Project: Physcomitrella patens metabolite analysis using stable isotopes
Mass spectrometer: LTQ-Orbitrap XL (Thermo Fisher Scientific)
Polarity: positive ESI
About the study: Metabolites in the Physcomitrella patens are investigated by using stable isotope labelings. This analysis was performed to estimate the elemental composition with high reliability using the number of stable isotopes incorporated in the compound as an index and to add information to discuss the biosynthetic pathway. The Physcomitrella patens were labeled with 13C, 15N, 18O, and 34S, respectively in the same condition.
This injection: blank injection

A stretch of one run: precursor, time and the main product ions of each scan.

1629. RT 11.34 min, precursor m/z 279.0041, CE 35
263.1475 6
260.9823 30
255.7966 11
253.0152 4
251.1589 4
242.7896 2
238.0224 96
235.1118 12
220.9537 4
207.1188 5
204.9426 100
203.1716 2
201.1448 7
193.1220 5
167.0516 12
149.1270 25

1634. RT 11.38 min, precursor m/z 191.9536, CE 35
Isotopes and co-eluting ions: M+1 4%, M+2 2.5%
177.9782 6
176.9634 100
175.0599 2
150.0608 2
147.1024 3

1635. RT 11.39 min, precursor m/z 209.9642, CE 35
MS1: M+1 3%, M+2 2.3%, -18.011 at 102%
195.0179 4
194.0702 41
193.0628 5
191.8921 100
186.9720 5
168.9130 12
163.9127 2
130.0403 3

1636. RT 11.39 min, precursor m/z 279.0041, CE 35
264.1399 3
263.0723 6
260.8860 25
255.8525 9
255.0096 2
251.1456 3
237.8533 100
235.0648 7
221.0657 3
207.0119 3
204.9120 84
201.1602 9
193.1268 5
167.0366 5
149.0788 24

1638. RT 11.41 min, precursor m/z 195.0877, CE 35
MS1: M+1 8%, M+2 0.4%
180.9967 3
179.0916 5
178.0700 22
163.9833 3
155.0649 79
152.1428 4
139.1135 100
138.0462 32

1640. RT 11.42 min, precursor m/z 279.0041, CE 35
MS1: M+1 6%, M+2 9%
264.0548 2
263.0789 3
261.9095 3
260.9170 22
259.7369 4
254.9537 4
251.8997 2
251.1760 2
238.9590 9
237.9550 100
237.1803 22
236.2213 2
235.1952 4
234.0236 2
223.1353 2
221.1478 4
205.9414 3
204.8939 46
193.1965 2
167.0034 5
149.0578 17

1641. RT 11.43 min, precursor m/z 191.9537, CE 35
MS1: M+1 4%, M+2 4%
176.9594 100

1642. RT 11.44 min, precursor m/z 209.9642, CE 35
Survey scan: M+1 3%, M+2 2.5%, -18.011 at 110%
195.9731 3
194.9617 2
194.0578 34
193.0069 4
191.9334 100
186.8911 2
168.9615 12

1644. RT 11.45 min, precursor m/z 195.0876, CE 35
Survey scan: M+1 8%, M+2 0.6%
184.2288 3
179.1760 6
178.1178 24
173.1245 4
155.0068 73
152.1054 3
139.0784 100
111.1031 3

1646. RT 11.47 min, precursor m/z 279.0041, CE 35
263.1201 2
261.9772 3
260.9562 18
260.2132 6
255.7357 8
255.0291 3
251.7293 3
238.9008 7
237.8120 100
235.1628 3
234.0719 2
221.1302 4
206.0192 3
204.9357 38
167.0571 7
149.1480 14

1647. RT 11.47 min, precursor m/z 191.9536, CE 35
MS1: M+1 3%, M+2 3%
176.9538 100

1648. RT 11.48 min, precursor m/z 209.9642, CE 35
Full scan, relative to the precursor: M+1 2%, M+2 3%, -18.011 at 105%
194.9752 3
194.0826 37
193.1662 5
191.9623 100
186.9079 3
168.9878 12

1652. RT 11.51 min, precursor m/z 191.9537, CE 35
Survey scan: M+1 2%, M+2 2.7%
177.9834 5
176.9340 100
150.0447 2
147.0639 3

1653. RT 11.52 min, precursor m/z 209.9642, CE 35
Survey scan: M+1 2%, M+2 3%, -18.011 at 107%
195.0180 4
194.0410 31
193.0446 7
191.9202 100
187.0255 3
168.8507 12

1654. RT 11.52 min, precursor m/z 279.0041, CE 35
264.0309 3
263.0431 5
261.0157 21
255.0621 4
237.8520 100
235.0621 7
221.0792 3
206.9414 2
204.9513 56
201.1707 7
193.1771 5
166.9837 4
149.0644 17

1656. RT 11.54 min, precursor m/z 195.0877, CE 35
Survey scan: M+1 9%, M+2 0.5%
179.0612 5
178.0582 18
172.9115 3
155.0035 89
152.0742 2
139.0554 100
138.1247 38
111.1362 2

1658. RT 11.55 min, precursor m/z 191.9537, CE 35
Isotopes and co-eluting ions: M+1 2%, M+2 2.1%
177.9807 5
176.9316 100
175.0981 2
150.0504 2
147.0360 3

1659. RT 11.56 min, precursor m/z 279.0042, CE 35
264.0710 3
263.1854 6
260.9450 32
256.0167 4
253.0797 4
251.0656 3
237.9355 100
235.0864 8
233.0917 3
223.1385 2
221.1640 4
207.1443 3
204.8148 96
201.1758 8
193.1155 4
166.9775 7
149.1266 20

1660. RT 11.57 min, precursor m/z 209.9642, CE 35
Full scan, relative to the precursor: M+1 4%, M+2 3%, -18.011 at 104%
209.9630 7
195.0674 2
193.9830 44
193.0071 6
191.9690 100
186.8318 3
168.9948 16

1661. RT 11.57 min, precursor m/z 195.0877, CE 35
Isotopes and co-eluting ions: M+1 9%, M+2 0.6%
179.0710 6
178.0552 23
172.9435 3
155.0908 75
152.1945 2
150.1597 2
139.1384 100
138.1530 36
134.0699 2

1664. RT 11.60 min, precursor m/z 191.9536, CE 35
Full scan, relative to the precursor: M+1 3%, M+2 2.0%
177.9831 5
176.9583 100
147.1102 3

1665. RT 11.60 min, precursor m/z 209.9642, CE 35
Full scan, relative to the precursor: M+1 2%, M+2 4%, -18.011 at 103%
196.1658 3
194.9572 2
194.1002 43
193.1407 7
191.8750 100
187.0859 4
169.0151 17

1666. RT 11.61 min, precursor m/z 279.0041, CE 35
264.1569 3
263.1740 3
260.8618 29
255.7136 9
254.9173 4
251.1392 3
238.0409 100
235.1468 7
233.0284 3
223.0549 3
220.9627 4
209.1935 3
204.8466 94
201.0998 4
193.0683 6
166.9725 5
149.0936 23

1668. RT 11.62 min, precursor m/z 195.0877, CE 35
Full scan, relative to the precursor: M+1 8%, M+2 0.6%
180.1588 3
179.1453 7
177.9691 25
172.9580 4
155.0558 90
152.0854 6
151.1034 2
139.1857 100
138.1445 44
134.1436 2
110.0962 3

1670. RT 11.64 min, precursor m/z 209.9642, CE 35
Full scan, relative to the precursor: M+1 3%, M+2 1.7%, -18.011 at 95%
209.9613 8
195.0846 11
194.1075 14
193.0274 100
191.9606 89
191.2071 82
179.1402 5
169.0051 4

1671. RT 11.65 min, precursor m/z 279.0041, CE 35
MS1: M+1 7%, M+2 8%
264.0640 3
263.1473 3
260.9944 26
255.7343 11
253.0800 6
251.0563 3
237.8495 100
235.0894 9
233.0732 3
222.7942 3
221.1475 4
219.2157 3
204.8745 82
201.1437 9
193.0768 7
167.0856 7
149.0567 25

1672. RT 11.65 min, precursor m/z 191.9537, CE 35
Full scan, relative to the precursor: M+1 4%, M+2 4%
176.9279 100

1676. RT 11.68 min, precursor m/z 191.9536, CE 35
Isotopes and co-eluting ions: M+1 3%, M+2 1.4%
177.9841 6
176.9264 100
175.1180 2
150.1545 3
147.0235 3

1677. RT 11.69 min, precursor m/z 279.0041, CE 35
264.0671 4
263.1262 4
260.8441 26
255.8444 6
255.1902 4
253.1334 3
251.1916 2
237.8948 100
235.0955 5
233.0828 2
222.8611 4
204.9173 75
201.1552 7
193.1263 4
167.1016 7
149.1034 23

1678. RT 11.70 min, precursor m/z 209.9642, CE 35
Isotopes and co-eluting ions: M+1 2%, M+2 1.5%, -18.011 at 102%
195.0600 3
194.1457 35
193.0292 5
191.8932 100
186.8728 3
169.0208 15
130.1685 2

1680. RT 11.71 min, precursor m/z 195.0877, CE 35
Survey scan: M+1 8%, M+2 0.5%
179.0261 6
178.0118 19
172.9128 4
168.1150 3
160.0866 3
154.9554 99
152.1432 4
151.1716 4
139.1148 100
89.0123 3

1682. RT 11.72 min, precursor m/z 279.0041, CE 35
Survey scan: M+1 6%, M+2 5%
265.1550 3
263.9888 3
263.1571 2
262.0340 3
261.0133 15
255.7494 9
255.0696 4
251.8949 2
238.9387 8
237.9178 100
237.0283 17
235.1303 5
221.2159 5
205.9785 4
204.9118 50
167.0329 7
149.0995 16

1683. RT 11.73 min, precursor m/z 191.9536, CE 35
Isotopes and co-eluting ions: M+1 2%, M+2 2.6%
176.9743 100

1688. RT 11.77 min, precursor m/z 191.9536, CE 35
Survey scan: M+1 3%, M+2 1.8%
178.0154 5
176.9587 100
146.9920 3

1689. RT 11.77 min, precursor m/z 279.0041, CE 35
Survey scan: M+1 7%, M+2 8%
264.0598 4
263.0063 4
260.9841 25
253.0966 3
251.2119 3
237.9690 100
237.0081 9
235.1969 6
232.8691 4
221.1425 5
207.1123 5
204.8749 100
201.1932 6
193.0648 5
167.1041 8
149.0616 28
101.0946 2

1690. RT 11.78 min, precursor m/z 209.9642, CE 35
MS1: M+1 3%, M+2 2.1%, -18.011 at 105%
209.9640 8
195.0738 2
194.0560 41
193.0049 8
191.9059 100
186.9767 3
168.9152 17

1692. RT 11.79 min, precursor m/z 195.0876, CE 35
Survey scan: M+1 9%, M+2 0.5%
179.0503 7
178.1255 18
172.9897 4
154.9591 100
152.1849 4
139.0845 92

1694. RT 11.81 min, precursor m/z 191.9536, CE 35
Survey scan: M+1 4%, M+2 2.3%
177.9843 5
176.9749 100
149.1033 2
147.1247 3

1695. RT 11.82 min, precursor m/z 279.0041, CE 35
263.2123 4
260.8480 30
237.9486 100
235.0962 8
223.0150 3
221.1314 4
209.0682 2
206.9906 4
205.0575 79
201.1530 6
193.1873 3
166.9417 7
149.0358 21

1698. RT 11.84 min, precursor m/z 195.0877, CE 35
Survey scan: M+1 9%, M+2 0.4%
179.1494 6
178.0960 21
175.8759 3
173.0964 4
154.9747 81
152.0876 3
151.1488 3
139.1515 100
110.1073 2
